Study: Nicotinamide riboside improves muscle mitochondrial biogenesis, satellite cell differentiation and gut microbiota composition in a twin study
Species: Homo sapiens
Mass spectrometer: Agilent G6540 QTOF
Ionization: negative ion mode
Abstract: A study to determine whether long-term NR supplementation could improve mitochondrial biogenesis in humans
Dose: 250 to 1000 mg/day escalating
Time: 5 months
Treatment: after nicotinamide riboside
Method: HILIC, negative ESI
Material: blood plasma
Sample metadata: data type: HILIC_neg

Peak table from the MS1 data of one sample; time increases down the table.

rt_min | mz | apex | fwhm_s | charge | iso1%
3.67 | 378.994 | 1.1e3 | 12 | - | -
3.67 | 608.995 | 1.0e3 | 11 | - | -
3.67 | 831.003 | 1.0e3 | 22 | - | -
3.67 | 546.993 | 9.9e2 | 7 | - | -
3.67 | 242.986 | 9.8e2 | 5 | - | -
3.67 | 794.999 | 8.8e2 | 9 | - | -
3.68 | 488.995 | 1.1e3 | 19 | - | -
3.68 | 701.001 | 1.1e3 | 27 | - | -
3.68 | 647.005 | 1.0e3 | 12 | - | -
3.68 | 527.002 | 9.6e2 | 20 | - | -
3.68 | 578.993 | 9.0e2 | 4 | - | -
3.69 | 372.994 | 1.3e3 | 17 | - | -
3.69 | 424.992 | 1.3e3 | 46 | - | -
3.69 | 709.001 | 9.5e2 | 26 | - | -
3.70 | 382.997 | 1.4e3 | 38 | - | -
3.70 | 362.993 | 1.2e3 | 15 | - | -
3.70 | 360.996 | 1.2e3 | 9 | - | -
3.70 | 679.007 | 9.3e2 | 6 | - | -
3.71 | 464.997 | 1.4e3 | 31 | - | -
3.71 | 498.998 | 1.3e3 | 23 | - | -
3.71 | 484.997 | 1.3e3 | 30 | - | -
3.71 | 352.989 | 1.1e3 | 18 | - | -
3.71 | 652.996 | 1.1e3 | 8 | - | -
3.71 | 514.999 | 1.1e3 | 7 | - | -
3.71 | 893.003 | 1.0e3 | 54 | - | -
3.71 | 606.999 | 9.8e2 | 57 | - | -
3.71 | 751.000 | 9.6e2 | 17 | - | -
3.71 | 672.991 | 9.5e2 | 6 | - | -
3.71 | 304.994 | 9.4e2 | 7 | - | -
3.71 | 771.004 | 8.8e2 | 58 | - | -
3.71 | 278.989 | 8.8e2 | 5 | - | -
3.72 | 338.996 | 1.3e3 | 14 | - | -
3.72 | 584.998 | 1.3e3 | 55 | - | -
3.72 | 480.996 | 1.2e3 | 18 | - | -
3.72 | 638.999 | 1.1e3 | 31 | - | -
3.72 | 501.004 | 1.1e3 | 6 | - | -
3.72 | 388.998 | 1.1e3 | 8 | - | -
3.72 | 562.994 | 9.6e2 | 8 | - | -
3.73 | 654.999 | 1.4e3 | 72 | - | -
3.73 | 670.998 | 1.2e3 | 6 | - | -
3.73 | 428.999 | 1.0e3 | 5 | - | -
3.73 | 328.999 | 9.0e2 | 6 | - | -
3.74 | 488.991 | 1.4e3 | 36 | - | -
3.74 | 520.994 | 1.2e3 | 21 | - | -
3.74 | 651.001 | 1.2e3 | 44 | - | -
3.74 | 240.991 | 1.2e3 | 15 | - | -
3.74 | 476.994 | 1.2e3 | 18 | - | -
3.74 | 554.995 | 9.8e2 | 8 | - | -
3.74 | 883.007 | 8.8e2 | 10 | - | -
3.75 | 532.997 | 1.4e3 | 40 | - | -
3.75 | 318.987 | 1.3e3 | 23 | - | -
3.75 | 316.992 | 1.0e3 | 12 | - | -
3.75 | 929.006 | 9.6e2 | 50 | - | -
3.75 | 618.997 | 9.3e2 | 7 | - | -
3.75 | 370.999 | 8.8e2 | 2 | - | -
3.76 | 568.998 | 1.4e3 | 20 | - | -
3.76 | 444.991 | 1.3e3 | 37 | - | -
3.76 | 611.005 | 1.1e3 | 4 | - | -
3.76 | 723.005 | 9.3e2 | 23 | - | -
3.76 | 761.002 | 9.3e2 | 10 | - | -
3.77 | 392.988 | 1.3e3 | 17 | - | -
3.77 | 518.996 | 1.3e3 | 24 | - | -
3.77 | 516.991 | 1.3e3 | 4 | - | -
3.77 | 560.999 | 1.2e3 | 51 | - | -
3.77 | 748.999 | 1.1e3 | 19 | - | -
3.77 | 348.994 | 9.7e2 | 13 | - | -
3.77 | 504.995 | 9.5e2 | 6 | - | -
3.77 | 486.996 | 9.3e2 | 3 | - | -
3.77 | 312.995 | 8.9e2 | 7 | - | -
3.78 | 529.000 | 1.1e3 | 12 | - | -
3.78 | 759.001 | 1.1e3 | 53 | - | -
3.78 | 352.995 | 1.1e3 | 7 | - | -
3.78 | 448.992 | 1.0e3 | 13 | - | -
3.79 | 594.990 | 1.1e3 | 18 | - | -
3.79 | 556.997 | 9.7e2 | 13 | - | -
3.80 | 574.997 | 1.3e3 | 34 | - | -
3.80 | 432.994 | 1.2e3 | 7 | - | -
3.80 | 713.006 | 1.0e3 | 12 | - | -
3.80 | 837.002 | 9.4e2 | 16 | - | -
3.80 | 685.002 | 9.3e2 | 4 | - | -
3.80 | 310.994 | 8.8e2 | 19 | - | -
3.81 | 364.992 | 1.1e3 | 36 | - | -
3.81 | 514.994 | 1.1e3 | 4 | - | -
3.81 | 304.990 | 1.0e3 | 4 | - | -
3.81 | 510.996 | 9.9e2 | 13 | - | -
3.81 | 609.002 | 9.7e2 | 16 | - | -
3.81 | 845.009 | 9.4e2 | 7 | - | -
3.82 | 522.999 | 1.2e3 | 15 | - | -
3.82 | 619.004 | 1.2e3 | 15 | - | -
3.82 | 672.999 | 1.1e3 | 13 | - | -
3.82 | 546.998 | 1.1e3 | 13 | - | -
3.82 | 212.978 | 1.0e3 | 9 | - | -
3.83 | 536.999 | 1.3e3 | 42 | - | -
3.83 | 430.993 | 1.3e3 | 35 | - | -
3.83 | 494.991 | 1.2e3 | 30 | - | -
3.83 | 460.999 | 9.9e2 | 6 | - | -
3.83 | 462.996 | 9.9e2 | 16 | - | -
3.83 | 705.004 | 8.9e2 | 21 | - | -
3.83 | 642.995 | 8.8e2 | 9 | - | -
3.84 | 356.998 | 1.4e3 | 8 | - | -
